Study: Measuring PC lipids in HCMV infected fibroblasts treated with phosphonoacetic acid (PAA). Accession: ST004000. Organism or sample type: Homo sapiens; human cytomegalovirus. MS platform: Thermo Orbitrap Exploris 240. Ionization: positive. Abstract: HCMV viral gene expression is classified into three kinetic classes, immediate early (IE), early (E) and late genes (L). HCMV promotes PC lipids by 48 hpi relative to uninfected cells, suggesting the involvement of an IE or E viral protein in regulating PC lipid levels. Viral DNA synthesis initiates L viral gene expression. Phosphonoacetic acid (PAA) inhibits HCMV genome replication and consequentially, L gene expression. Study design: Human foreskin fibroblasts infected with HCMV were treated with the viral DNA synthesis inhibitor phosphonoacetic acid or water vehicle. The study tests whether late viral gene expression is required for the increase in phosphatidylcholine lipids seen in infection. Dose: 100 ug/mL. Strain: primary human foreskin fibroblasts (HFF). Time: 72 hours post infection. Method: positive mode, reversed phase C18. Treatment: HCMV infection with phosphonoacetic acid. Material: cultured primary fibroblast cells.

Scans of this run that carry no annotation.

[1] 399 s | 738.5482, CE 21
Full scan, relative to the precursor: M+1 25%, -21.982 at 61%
Top (> 50 %): 738.549. Low (≤ 5 %): 184.073	184.170	555.437	597.480	679.432.

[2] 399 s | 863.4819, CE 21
Top (> 50 %): 603.534. High (20–50 %): 727.507	863.482. Mid (5–20 %): 203.085	544.442	668.433. Low (≤ 5 %): 146.981	265.252	339.289	604.535.

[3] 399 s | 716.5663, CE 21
Top (> 50 %): 184.073. Mid (5–20 %): 264.269	698.555. Low (≤ 5 %): 518.493	536.504.

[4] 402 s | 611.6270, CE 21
Top (> 50 %): 538.538. High (20–50 %): 74.096	611.627. Mid (5–20 %): 75.100	281.295	282.279	282.299	283.283	299.306	300.309	355.070	356.070	357.068	537.534	538.590. Low (≤ 5 %): 101.868	248.951.

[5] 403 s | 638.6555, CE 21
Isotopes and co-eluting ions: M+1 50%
Top (> 50 %): 102.128. High (20–50 %): 103.131. Mid (5–20 %): 283.263	538.537	539.543. Low (≤ 5 %): 72.085	273.831	283.281	296.286	299.306	336.986	427.163	465.410	493.218	515.136	624.785.

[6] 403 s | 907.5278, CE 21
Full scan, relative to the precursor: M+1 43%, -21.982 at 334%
Top (> 50 %): 907.528. High (20–50 %): 286.990. Low (≤ 5 %): 305.001	625.272.

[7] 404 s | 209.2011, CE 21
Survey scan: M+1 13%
Top (> 50 %): 209.201. Mid (5–20 %): 149.023. Low (≤ 5 %): 167.034.

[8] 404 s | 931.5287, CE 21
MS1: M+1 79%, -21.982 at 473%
Top (> 50 %): 931.528. High (20–50 %): 286.990. Low (≤ 5 %): 305.001	485.204	647.257	654.553.

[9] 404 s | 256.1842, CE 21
Top (> 50 %): 256.184. Mid (5–20 %): 194.009. Low (≤ 5 %): 88.076	125.107.

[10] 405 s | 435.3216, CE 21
Top (> 50 %): 435.325. High (20–50 %): 89.054	210.147	305.923	335.086	432.020.

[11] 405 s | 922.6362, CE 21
Top (> 50 %): 603.534	922.637. Mid (5–20 %): 101.975	202.089	256.177	302.965	339.289	603.475	604.538	725.559. Low (≤ 5 %): 197.986	321.766.

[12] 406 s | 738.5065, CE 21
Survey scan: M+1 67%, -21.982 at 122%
Top (> 50 %): 597.487	738.514. Mid (5–20 %): 184.073	311.258. Low (≤ 5 %): 203.083	203.179	598.487	725.555.

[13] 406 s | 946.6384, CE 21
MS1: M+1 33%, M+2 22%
Top (> 50 %): 627.534	946.637. Mid (5–20 %): 302.964	341.305	725.554. Low (≤ 5 %): 203.179	628.536	666.481	726.563	752.522.

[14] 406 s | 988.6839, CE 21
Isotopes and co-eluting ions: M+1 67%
Top (> 50 %): 988.685. High (20–50 %): 627.534. Mid (5–20 %): 341.305	931.530. Low (≤ 5 %): 183.136	286.991	299.241	459.801	542.490.

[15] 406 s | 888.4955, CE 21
Top (> 50 %): 628.537. High (20–50 %): 627.534	752.520. Mid (5–20 %): 341.305	342.308	569.453	693.446. Low (≤ 5 %): 146.982	269.226.

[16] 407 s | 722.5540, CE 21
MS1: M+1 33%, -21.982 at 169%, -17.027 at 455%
Top (> 50 %): 722.553. Low (≤ 5 %): 184.073	502.497	520.508	693.010.

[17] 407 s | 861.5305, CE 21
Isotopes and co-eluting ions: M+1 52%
Top (> 50 %): 666.483	725.556	861.532. High (20–50 %): 542.490. Low (≤ 5 %): 146.982	667.484	726.567.

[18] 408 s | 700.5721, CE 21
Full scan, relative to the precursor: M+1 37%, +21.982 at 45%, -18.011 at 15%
Top (> 50 %): 184.073. High (20–50 %): 264.269	265.272	521.512	683.565. Mid (5–20 %): 503.502. Low (≤ 5 %): 539.523.

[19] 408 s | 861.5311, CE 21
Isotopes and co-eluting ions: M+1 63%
Top (> 50 %): 667.487	726.562. High (20–50 %): 543.493. Mid (5–20 %): 146.982	542.490	666.482	725.556. Low (≤ 5 %): 543.442	603.536	727.567	861.535.

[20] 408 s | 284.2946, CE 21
Top (> 50 %): 284.295. Low (≤ 5 %): 284.056.

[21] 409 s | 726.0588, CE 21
Top (> 50 %): 542.490	666.483. High (20–50 %): 543.493	667.486. Mid (5–20 %): 86.096	146.982.

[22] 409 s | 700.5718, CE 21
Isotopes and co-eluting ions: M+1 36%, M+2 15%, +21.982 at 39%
Top (> 50 %): 184.073. High (20–50 %): 683.565. Mid (5–20 %): 203.085	264.268	265.272	521.512. Low (≤ 5 %): 503.501.

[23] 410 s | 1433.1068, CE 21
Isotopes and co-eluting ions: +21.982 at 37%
Top (> 50 %): 184.073	1433.106. Mid (5–20 %): 703.574	725.558	730.539. Low (≤ 5 %): 666.482.

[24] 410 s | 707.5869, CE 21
Top (> 50 %): 184.073. High (20–50 %): 185.077	186.078	707.593. Mid (5–20 %): 187.081.

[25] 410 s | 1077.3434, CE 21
Top (> 50 %): 725.556. High (20–50 %): 542.490	666.483	726.560. Mid (5–20 %): 543.493	667.487	727.563	1077.342.

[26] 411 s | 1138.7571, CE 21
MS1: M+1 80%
Top (> 50 %): 1138.754. High (20–50 %): 563.227	619.290	675.352	731.415. Mid (5–20 %): 219.174	666.480	725.555	729.291	785.352	787.477	843.540. Low (≤ 5 %): 184.074	196.197	415.174	471.235	527.299	542.489	543.491	544.495	564.228	620.296	667.486	676.356	711.281	726.559	727.569	730.290	732.417	767.346	823.403	841.412	879.470	897.476	899.601.

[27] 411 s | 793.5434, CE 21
Top (> 50 %): 666.483	725.556	793.549. High (20–50 %): 184.073	542.490. Mid (5–20 %): 86.097	667.490	726.559. Low (≤ 5 %): 146.982	185.077	543.493	577.522	604.537.

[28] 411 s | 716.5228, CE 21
Top (> 50 %): 184.073	716.516. Mid (5–20 %): 575.494.

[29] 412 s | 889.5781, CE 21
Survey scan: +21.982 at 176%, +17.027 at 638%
Top (> 50 %): 629.549. Mid (5–20 %): 203.085	570.459	630.552	694.451	753.524. Low (≤ 5 %): 146.982	725.559.

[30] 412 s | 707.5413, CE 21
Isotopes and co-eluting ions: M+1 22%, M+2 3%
Top (> 50 %): 184.073	707.539. Mid (5–20 %): 185.077. Low (≤ 5 %): 186.078.

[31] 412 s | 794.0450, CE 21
Top (> 50 %): 725.557. High (20–50 %): 184.073	666.483	726.560. Mid (5–20 %): 203.086	542.492	667.487	735.436. Low (≤ 5 %): 162.956	543.492	726.633.

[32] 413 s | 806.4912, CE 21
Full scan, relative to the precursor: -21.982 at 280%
Top (> 50 %): 184.073	719.459	806.490. Mid (5–20 %): 720.461. Low (≤ 5 %): 185.077.

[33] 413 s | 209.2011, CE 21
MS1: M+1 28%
Top (> 50 %): 209.201. Low (≤ 5 %): 149.023	167.034.

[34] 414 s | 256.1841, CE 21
Top (> 50 %): 256.184. Mid (5–20 %): 194.009. Low (≤ 5 %): 88.076	125.107	203.085.

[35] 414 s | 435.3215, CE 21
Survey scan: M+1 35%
Top (> 50 %): 435.325. High (20–50 %): 63.027	161.820	166.909. Mid (5–20 %): 66.018.

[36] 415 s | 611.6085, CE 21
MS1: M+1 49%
Top (> 50 %): 102.128	355.070	356.070	538.543. High (20–50 %): 91.874	92.032	103.941	185.848	259.217	276.161	357.068	411.009	492.477	510.485.

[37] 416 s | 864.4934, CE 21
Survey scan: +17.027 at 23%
Top (> 50 %): 728.518	864.495. High (20–50 %): 146.982	545.454	669.445. Mid (5–20 %): 523.472	729.524. Low (≤ 5 %): 184.073.

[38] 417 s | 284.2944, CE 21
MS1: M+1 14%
Top (> 50 %): 284.295. Low (≤ 5 %): 284.054.

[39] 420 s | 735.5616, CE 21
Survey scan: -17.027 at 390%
Top (> 50 %): 184.073	735.562. High (20–50 %): 185.077. Mid (5–20 %): 186.078.

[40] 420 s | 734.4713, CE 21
Top (> 50 %): 184.073. High (20–50 %): 185.077. Mid (5–20 %): 186.078	734.476.
